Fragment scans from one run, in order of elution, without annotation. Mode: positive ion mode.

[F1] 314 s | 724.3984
126.0902 = 28, 166.0828 = 22, 180.1015 = 122, 181.1069 = 23, 260.1288 = 38, 303.1758 = 33, 307.1310 = 45, 309.1495 = 37, 329.1935 = 26, 474.2285 = 292, 475.2311 = 115, 581.2988 = 27, 599.3130 = 669, 600.3166 = 233, 601.3209 = 48, 721.3952 = 43, 722.3865 = 35, 724.3977 = 999

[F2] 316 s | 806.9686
131.0716 = 117, 133.0858 = 999, 134.0888 = 137, 137.0602 = 110, 155.0706 = 160, 175.0958 = 148, 177.1120 = 569, 180.1044 = 182, 239.1489 = 123, 327.2033 = 105, 331.1781 = 113, 349.1902 = 123, 393.2125 = 117, 420.2328 = 101, 437.2408 = 121, 507.2695 = 120, 525.2937 = 122, 569.3195 = 125

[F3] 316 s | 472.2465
124.0760 = 52, 168.0662 = 74, 180.1029 = 999, 181.1050 = 123, 303.1713 = 175, 347.1612 = 155, 348.1642 = 37

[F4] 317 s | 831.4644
131.0697 = 84, 133.0865 = 570, 177.1119 = 338, 180.1018 = 125, 219.1252 = 76, 221.1384 = 110, 243.1233 = 73, 283.1741 = 77, 331.1731 = 101, 393.2114 = 100, 437.2366 = 100, 481.2663 = 113, 525.2883 = 132, 569.3204 = 91, 828.4589 = 137, 828.9532 = 100, 829.4565 = 77, 831.4618 = 999

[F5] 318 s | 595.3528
126.0917 = 33, 166.0863 = 59, 180.1018 = 36, 343.1665 = 305, 344.1755 = 794, 345.1827 = 732, 346.1845 = 150, 468.2512 = 133, 469.2571 = 112, 470.2696 = 999, 471.2704 = 360, 472.2731 = 61, 593.3369 = 265, 595.3539 = 659

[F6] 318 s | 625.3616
180.1013 = 73, 289.1568 = 34, 301.1549 = 141, 302.1571 = 31, 329.1496 = 89, 343.1655 = 150, 344.1734 = 375, 345.1774 = 123, 466.2306 = 38, 468.2509 = 999, 469.2546 = 337, 470.2577 = 77, 593.3353 = 628, 594.3386 = 273, 595.3397 = 66

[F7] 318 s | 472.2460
108.0815 = 109, 124.0758 = 50, 139.0394 = 128, 150.0921 = 84, 168.0645 = 98, 168.1013 = 578, 169.1045 = 62, 180.1018 = 999, 181.0503 = 46, 181.1053 = 100, 206.1202 = 34, 275.1728 = 47, 293.1870 = 69, 303.1702 = 168, 304.1695 = 34, 347.1598 = 201, 348.1647 = 75, 470.2716 = 30

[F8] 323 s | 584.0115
109.0307 = 318, 110.0835 = 198, 111.0459 = 215, 113.0601 = 216, 133.0849 = 947, 137.0566 = 331, 155.0706 = 330, 168.1024 = 238, 177.1106 = 487, 180.1013 = 520, 295.0686 = 275, 303.1709 = 294, 331.1959 = 307, 332.2050 = 192, 456.2872 = 999, 457.2939 = 327, 581.3680 = 755, 582.3760 = 378

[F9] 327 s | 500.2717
130.0609 = 208, 138.0875 = 161, 166.0848 = 270, 168.0951 = 351, 180.1000 = 999, 182.0902 = 161, 194.0850 = 160, 206.1162 = 679, 210.1148 = 213, 233.1510 = 152, 253.1506 = 157, 257.1032 = 168, 305.1894 = 171, 331.1039 = 234, 333.1809 = 208, 375.1900 = 221, 378.1615 = 153, 425.2311 = 166

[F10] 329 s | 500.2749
119.0878 = 230, 120.0824 = 224, 126.0919 = 322, 136.0748 = 267, 161.0981 = 197, 161.1360 = 212, 166.0843 = 266, 168.1002 = 264, 180.1000 = 999, 199.1073 = 214, 201.1284 = 245, 206.1144 = 461, 207.1230 = 204, 210.1181 = 211, 297.1147 = 204, 347.1590 = 200, 375.1972 = 223, 376.1960 = 288

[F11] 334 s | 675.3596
168.0998 = 253, 180.1009 = 999, 211.1452 = 201, 228.0891 = 226, 263.1003 = 166, 263.1396 = 176, 293.1763 = 180, 295.1645 = 172, 303.1596 = 172, 307.1573 = 160, 324.1086 = 557, 325.1101 = 218, 342.1198 = 222, 373.1828 = 159, 500.2364 = 290, 516.2411 = 225, 518.2451 = 454, 519.2549 = 272

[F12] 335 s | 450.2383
128.0692 = 120, 156.0768 = 56, 161.1306 = 66, 180.1044 = 43, 251.1194 = 37, 255.2068 = 86, 265.1313 = 53, 273.2189 = 80, 310.1289 = 86, 325.1541 = 999, 326.1566 = 253, 327.1341 = 116, 328.1400 = 45, 406.3076 = 51, 430.3307 = 579, 431.3353 = 328, 432.3398 = 73, 450.2383 = 69

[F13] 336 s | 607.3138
166.0858 = 131, 168.1036 = 171, 180.1011 = 999, 181.0467 = 127, 255.1448 = 100, 293.1849 = 156, 301.1516 = 257, 302.1513 = 109, 303.1654 = 231, 304.1756 = 148, 315.1308 = 591, 316.1324 = 143, 317.1533 = 184, 356.1132 = 167, 359.1619 = 103, 464.2204 = 155, 466.2319 = 154, 468.2567 = 110

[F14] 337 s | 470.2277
138.0553 = 38, 168.0999 = 38, 180.1011 = 104, 327.1349 = 32, 345.1447 = 999, 346.1462 = 211, 347.1515 = 37

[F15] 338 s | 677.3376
126.0927 = 292, 176.0685 = 246, 178.0802 = 299, 180.0998 = 985, 181.0999 = 249, 263.1436 = 281, 273.1192 = 240, 289.1490 = 223, 291.1694 = 224, 293.1874 = 236, 303.1689 = 287, 324.1083 = 999, 335.1575 = 269, 349.1407 = 292, 353.1725 = 225, 428.3156 = 313, 500.2377 = 341, 518.2485 = 294

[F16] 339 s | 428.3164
100.0767 = 452, 120.0789 = 489, 126.0879 = 507, 133.1010 = 463, 134.0952 = 511, 147.0801 = 441, 158.0973 = 672, 161.1318 = 816, 162.0912 = 569, 168.1001 = 562, 175.1447 = 437, 180.1003 = 999, 181.0987 = 444, 218.1127 = 437, 228.0942 = 496, 306.0983 = 558, 426.2836 = 580, 428.3141 = 624

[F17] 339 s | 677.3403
126.0918 = 479, 168.1029 = 297, 180.0994 = 999, 181.1322 = 371, 196.0922 = 328, 207.1125 = 263, 222.0761 = 290, 293.1869 = 322, 324.1053 = 696, 331.1615 = 367, 332.1672 = 350, 335.1598 = 440, 353.1687 = 502, 354.1721 = 300, 500.2382 = 347, 516.2321 = 353, 536.2753 = 269, 552.2481 = 300

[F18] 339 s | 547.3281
126.0912 = 252, 155.0733 = 187, 166.0841 = 160, 168.0956 = 194, 180.1008 = 999, 181.1066 = 184, 271.1423 = 245, 272.1503 = 530, 273.1551 = 189, 293.1895 = 187, 297.1570 = 360, 298.1665 = 919, 299.1720 = 354, 421.1729 = 163, 421.2361 = 158, 422.2480 = 712, 423.2490 = 292, 547.3268 = 886

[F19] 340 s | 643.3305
128.0693 = 176, 166.0874 = 235, 168.1021 = 235, 180.1006 = 999, 181.0996 = 188, 206.0798 = 174, 294.0966 = 363, 299.1391 = 202, 303.1070 = 174, 303.1660 = 798, 331.1574 = 242, 345.1346 = 228, 347.1612 = 200, 415.1782 = 175, 482.2223 = 234, 502.2473 = 275, 518.2466 = 244, 643.3337 = 192

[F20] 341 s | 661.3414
166.0858 = 265, 168.1009 = 470, 180.1002 = 999, 212.0911 = 377, 236.0905 = 425, 280.0797 = 572, 289.1483 = 287, 290.1608 = 238, 291.1676 = 254, 303.1674 = 808, 304.1712 = 255, 305.1822 = 345, 309.1817 = 288, 333.1496 = 244, 337.1705 = 275, 433.1954 = 305, 502.2475 = 237, 518.2471 = 300

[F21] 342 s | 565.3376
139.0358 = 132, 166.0840 = 117, 180.1014 = 597, 182.1121 = 123, 255.1491 = 123, 287.1772 = 348, 315.1670 = 999, 316.1744 = 362, 412.2600 = 244, 422.2409 = 723, 423.2495 = 340, 424.2477 = 155, 440.2523 = 260, 441.2638 = 450, 442.2662 = 210, 548.3254 = 121, 563.3425 = 190, 565.3311 = 121

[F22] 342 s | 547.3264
180.1003 = 109, 225.1363 = 58, 255.1494 = 53, 271.1441 = 120, 272.1510 = 396, 273.1543 = 112, 283.1402 = 42, 297.1585 = 404, 298.1662 = 999, 299.1702 = 273, 420.2258 = 88, 421.2346 = 47, 422.2431 = 584, 423.2490 = 256, 424.2537 = 65, 545.3155 = 95, 547.3275 = 419

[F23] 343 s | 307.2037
108.0810 = 39, 122.0971 = 790, 123.0999 = 69, 126.0908 = 54, 136.1116 = 46, 164.1066 = 165, 182.1178 = 999, 183.1202 = 110, 247.1797 = 151

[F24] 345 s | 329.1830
105.0739 = 101, 122.0939 = 77, 126.0886 = 77, 133.0650 = 94, 136.0379 = 314, 148.0715 = 213, 149.0884 = 70, 180.1014 = 118, 182.1157 = 77, 183.1132 = 127, 196.0426 = 74, 204.0983 = 131, 215.1463 = 72, 255.1497 = 91, 257.0873 = 98, 258.1675 = 90, 310.3147 = 75, 329.1844 = 999

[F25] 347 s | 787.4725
122.0971 = 56, 164.1053 = 70, 166.0836 = 81, 180.1028 = 225, 182.1163 = 653, 183.1200 = 110, 247.1806 = 202, 289.1893 = 128, 305.1826 = 53, 307.2001 = 999, 308.2024 = 170, 309.2071 = 53, 472.2394 = 38, 482.2426 = 43, 483.1948 = 48, 497.2258 = 38, 785.4346 = 40, 787.4672 = 37

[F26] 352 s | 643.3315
126.0930 = 271, 133.0645 = 397, 180.1010 = 999, 290.1026 = 232, 303.1650 = 833, 304.1706 = 270, 329.1789 = 344, 331.1595 = 228, 335.1489 = 308, 395.1930 = 233, 433.1865 = 286, 455.2644 = 262, 482.2283 = 274, 500.2405 = 436, 501.2390 = 257, 518.2479 = 526, 523.2921 = 287, 643.3359 = 290

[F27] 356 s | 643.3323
124.0745 = 263, 126.0918 = 302, 133.0641 = 312, 163.0351 = 299, 168.1022 = 418, 180.0994 = 999, 181.1016 = 309, 275.1752 = 277, 293.1838 = 333, 303.1688 = 323, 377.1675 = 260, 393.1663 = 384, 395.1811 = 299, 485.2316 = 312, 500.2314 = 664, 501.2563 = 300, 518.2498 = 512, 520.2695 = 302

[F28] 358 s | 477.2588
130.0624 = 347, 142.0852 = 200, 146.1001 = 194, 166.0851 = 280, 168.1028 = 308, 172.0766 = 225, 175.1124 = 185, 180.1007 = 999, 207.0641 = 230, 282.1779 = 233, 285.1931 = 234, 309.1952 = 211, 310.1766 = 214, 345.2130 = 599, 346.2198 = 204, 380.3321 = 217, 458.3724 = 188, 475.3358 = 235

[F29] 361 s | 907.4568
180.1002 = 176, 311.1362 = 206, 315.1678 = 585, 316.1718 = 129, 428.2525 = 185, 440.2533 = 999, 441.2563 = 217, 448.2191 = 552, 449.2232 = 241, 547.2869 = 289, 548.3008 = 142, 573.3052 = 488, 574.3112 = 197, 595.3490 = 146, 738.3901 = 164, 863.4686 = 796, 864.4725 = 308, 865.4684 = 167

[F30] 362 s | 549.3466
299.1756 = 678, 300.1844 = 999, 301.1856 = 290, 302.1872 = 32, 424.2580 = 142, 425.2661 = 256, 426.2693 = 74, 549.3441 = 333

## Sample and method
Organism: Homo sapiens
Instrument: maXis
Study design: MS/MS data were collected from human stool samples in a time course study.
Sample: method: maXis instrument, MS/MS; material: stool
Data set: Human Stool Study from Human Stool
